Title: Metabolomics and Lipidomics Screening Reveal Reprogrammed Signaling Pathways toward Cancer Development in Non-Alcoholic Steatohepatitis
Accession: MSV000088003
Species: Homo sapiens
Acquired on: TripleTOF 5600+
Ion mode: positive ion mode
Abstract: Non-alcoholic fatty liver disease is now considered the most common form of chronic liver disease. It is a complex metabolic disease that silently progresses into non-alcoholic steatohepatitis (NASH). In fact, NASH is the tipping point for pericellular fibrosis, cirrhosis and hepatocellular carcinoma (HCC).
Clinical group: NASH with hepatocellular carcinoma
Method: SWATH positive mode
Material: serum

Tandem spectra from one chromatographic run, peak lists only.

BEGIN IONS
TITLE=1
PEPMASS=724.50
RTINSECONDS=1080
184.0715 57
520.3155 23
560.3104 75
561.3159 23
701.3852 23
703.5646 43
704.5298 48
707.4161 24
709.4104 100
710.4166 32
711.4122 36
712.4328 27
715.5026 29
721.4235 19
END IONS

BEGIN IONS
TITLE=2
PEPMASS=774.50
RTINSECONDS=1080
184.0723 57
560.3090 20
561.3138 11
753.4359 20
754.4439 14
755.4293 8
758.2271 9
758.5735 100
759.2261 9
759.5695 61
760.5786 22
764.4694 14
769.4757 16
770.4734 8
END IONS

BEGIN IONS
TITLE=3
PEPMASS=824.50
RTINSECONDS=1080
184.0732 27
520.3171 31
544.3385 27
560.3109 80
561.3130 19
804.5635 30
805.5482 19
806.5749 88
807.5724 36
808.5829 32
809.5594 20
820.5303 100
821.5250 67
822.5372 25
END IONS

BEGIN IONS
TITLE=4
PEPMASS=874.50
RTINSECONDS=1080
431.3173 36
459.1806 20
469.2748 15
485.2664 12
501.2270 11
504.3446 12
520.3175 27
544.3396 49
545.3348 13
560.3119 100
561.3165 38
857.5060 15
861.6375 14
864.5909 14
END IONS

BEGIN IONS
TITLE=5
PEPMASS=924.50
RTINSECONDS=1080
475.1527 17
504.3416 56
505.3448 16
520.3173 66
521.3108 17
522.3511 18
544.3370 49
545.3329 13
560.3090 100
561.3139 26
562.2940 13
911.3567 16
914.5850 12
921.4799 14
END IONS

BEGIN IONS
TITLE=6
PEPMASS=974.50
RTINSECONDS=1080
501.2462 5
504.3412 7
518.3146 6
520.3132 35
521.3203 12
522.3489 23
544.3386 60
545.3351 22
560.3116 100
561.3099 30
562.3085 16
953.6438 6
958.5368 5
972.6205 5
END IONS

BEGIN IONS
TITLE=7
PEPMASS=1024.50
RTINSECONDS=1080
518.3034 10
520.3141 24
521.3203 10
522.3561 28
544.3369 48
560.3110 100
561.3129 38
562.3133 14
1001.6349 16
1002.6571 10
1003.6998 34
1004.6935 16
1012.6013 23
1017.6479 10
END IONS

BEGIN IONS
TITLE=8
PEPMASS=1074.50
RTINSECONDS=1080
520.3196 19
522.3473 14
523.3575 10
544.3373 38
545.3451 9
560.3144 100
561.3149 33
562.3121 12
1051.6019 12
1051.6832 9
1064.5397 9
1065.6781 20
1066.7023 15
1067.6663 12
END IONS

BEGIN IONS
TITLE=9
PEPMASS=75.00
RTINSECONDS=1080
53.0017 14
53.0380 5
55.0552 4
57.0542 8
59.0482 100
60.0425 12
60.0578 2
60.0785 5
61.0303 9
63.9934 3
65.0383 4
69.0430 14
70.0653 13
72.0776 5
END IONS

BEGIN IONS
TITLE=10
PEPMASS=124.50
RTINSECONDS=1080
58.0661 82
59.0490 36
59.0723 28
65.0388 34
72.0801 14
73.0660 18
77.0399 17
91.0554 18
108.0798 18
114.0895 13
118.0869 100
119.0874 15
121.0303 16
122.0953 14
END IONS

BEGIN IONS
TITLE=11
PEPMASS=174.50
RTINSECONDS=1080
93.0648 17
102.0897 21
115.0535 17
133.0632 19
135.0441 31
135.1011 19
149.0207 44
157.0873 22
158.1010 23
158.1521 100
159.1560 17
162.1127 18
163.0396 20
171.0974 19
END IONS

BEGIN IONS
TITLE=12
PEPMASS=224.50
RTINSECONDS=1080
91.0536 36
93.0709 22
95.0845 21
145.0993 22
149.0230 97
159.0665 27
165.0573 24
179.1433 24
205.1589 100
214.0908 23
217.1099 26
219.1740 25
220.1801 29
222.1132 26
END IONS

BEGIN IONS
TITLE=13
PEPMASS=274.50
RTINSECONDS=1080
57.0698 4
81.0708 5
95.0867 3
121.0290 3
133.0925 3
149.0234 100
150.0252 10
205.0871 7
221.1164 4
253.2176 6
256.3012 9
270.2794 3
270.3148 13
271.3232 3
END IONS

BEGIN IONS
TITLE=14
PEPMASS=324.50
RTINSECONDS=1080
91.0539 20
119.0872 16
147.0808 100
279.2342 13
293.2056 13
301.1488 13
304.3021 83
305.3053 17
307.2425 14
309.1899 17
312.2479 16
315.1342 12
316.2877 22
317.1211 13
END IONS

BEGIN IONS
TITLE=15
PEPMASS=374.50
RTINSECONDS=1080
129.0559 22
147.0795 25
149.0231 100
279.2350 21
303.2353 22
321.2447 33
339.2452 22
345.2393 25
349.2909 28
354.2388 50
355.0714 22
363.2891 38
365.1603 22
365.2804 38
END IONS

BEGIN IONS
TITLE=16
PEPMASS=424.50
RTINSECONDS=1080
97.0636 11
133.0976 11
177.1252 22
266.2794 14
269.1890 16
297.2215 11
319.2822 26
357.2381 15
367.2976 29
377.2852 22
395.2934 100
396.2965 35
413.3050 60
414.3061 23
END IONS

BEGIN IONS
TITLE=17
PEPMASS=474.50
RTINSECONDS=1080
86.0952 17
104.1052 100
124.9989 27
166.0631 15
184.0732 98
240.1019 14
339.2904 29
401.2710 13
431.3156 22
447.3449 14
459.1808 13
462.3017 17
463.3271 14
469.2724 20
END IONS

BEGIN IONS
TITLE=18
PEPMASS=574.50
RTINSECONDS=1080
104.1067 15
184.0717 3
227.1994 4
501.2385 33
502.2403 12
503.2368 6
522.3525 10
523.3566 3
560.3095 100
561.3146 58
562.3121 29
563.3149 11
567.1624 6
567.3178 3
END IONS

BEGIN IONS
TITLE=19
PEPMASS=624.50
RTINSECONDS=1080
227.2015 36
355.0727 41
544.3387 33
560.3140 100
561.3128 31
605.3553 27
610.1829 63
611.1805 48
612.1819 33
616.1736 45
618.2766 21
618.4082 25
621.3660 52
622.3743 28
END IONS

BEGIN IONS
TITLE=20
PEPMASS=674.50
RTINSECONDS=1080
184.0717 33
429.0915 36
520.3159 22
560.3040 69
561.3195 23
616.1744 25
617.1754 25
657.3723 26
665.3889 100
666.3874 51
667.3340 20
667.3937 20
671.4586 23
672.4647 18
END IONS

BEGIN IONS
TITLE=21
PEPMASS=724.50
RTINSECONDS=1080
184.0738 48
520.3148 13
560.3099 50
561.3213 18
701.5468 20
703.5737 35
704.5165 30
704.5742 14
705.5297 20
706.5641 13
709.4048 100
710.4124 38
711.4178 21
712.4095 12
END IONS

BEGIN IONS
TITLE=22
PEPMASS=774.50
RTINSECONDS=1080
184.0731 63
560.3071 29
561.3195 14
562.3233 7
737.4567 7
753.4370 27
754.4409 11
756.5536 9
758.5710 100
759.4003 8
759.5750 62
760.5870 21
769.4727 22
770.4715 11
END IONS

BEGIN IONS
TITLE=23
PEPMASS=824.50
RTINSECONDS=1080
184.0738 30
504.3437 25
520.3140 37
544.3356 30
560.3156 91
561.3182 24
804.5660 56
805.5621 25
806.5700 100
807.5750 43
808.5884 24
813.4985 23
820.5459 94
821.5440 38
END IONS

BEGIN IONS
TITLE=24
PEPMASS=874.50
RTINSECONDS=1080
431.3163 29
518.2971 12
520.3115 21
544.3332 47
545.3316 16
560.3101 100
561.3093 31
562.3077 18
854.5867 11
855.5002 19
856.5735 11
861.6252 11
862.6056 11
863.3782 10
END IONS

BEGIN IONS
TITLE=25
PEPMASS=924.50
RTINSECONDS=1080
475.1535 10
502.3297 22
504.3383 45
518.3015 25
520.3146 67
521.3199 14
544.3326 42
545.3431 20
560.3046 100
561.3085 29
562.3013 22
902.0336 11
908.2648 11
911.4300 14
END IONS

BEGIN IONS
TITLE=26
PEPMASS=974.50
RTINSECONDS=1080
501.2353 6
504.3455 8
518.2933 8
520.3111 26
521.3162 8
522.3495 25
523.3560 6
544.3348 58
545.3395 18
546.3385 4
560.3097 100
561.3181 35
562.3094 13
959.5952 7
END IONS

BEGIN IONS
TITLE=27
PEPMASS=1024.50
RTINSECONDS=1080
518.2943 8
520.3154 19
522.3566 32
544.3383 51
545.3339 12
560.3137 100
561.3146 32
562.3125 15
1001.6817 22
1002.6517 12
1003.7119 31
1004.7245 20
1012.6154 14
1018.6594 11
END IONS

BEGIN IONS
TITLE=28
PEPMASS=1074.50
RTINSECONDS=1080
501.2365 8
518.3009 10
520.3149 15
522.3484 9
544.3369 32
545.3464 12
560.3113 100
561.3149 36
562.3156 14
1052.5663 9
1065.6783 26
1066.6770 20
1067.7073 11
1071.6654 9
END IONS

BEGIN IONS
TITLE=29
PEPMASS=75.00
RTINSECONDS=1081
51.0236 9
52.0319 3
53.0012 18
53.0386 9
55.0536 4
56.0478 6
59.0482 100
60.0477 9
60.0800 3
61.0375 7
65.0379 3
69.0437 25
70.0651 3
72.0785 4
END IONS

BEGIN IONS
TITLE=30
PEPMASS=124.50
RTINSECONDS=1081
55.0533 7
58.0641 53
59.0483 20
59.0712 9
65.0368 21
72.0792 9
73.0631 9
77.0369 9
82.0626 8
91.0534 13
108.0776 9
118.0864 100
119.0872 8
121.0303 9
END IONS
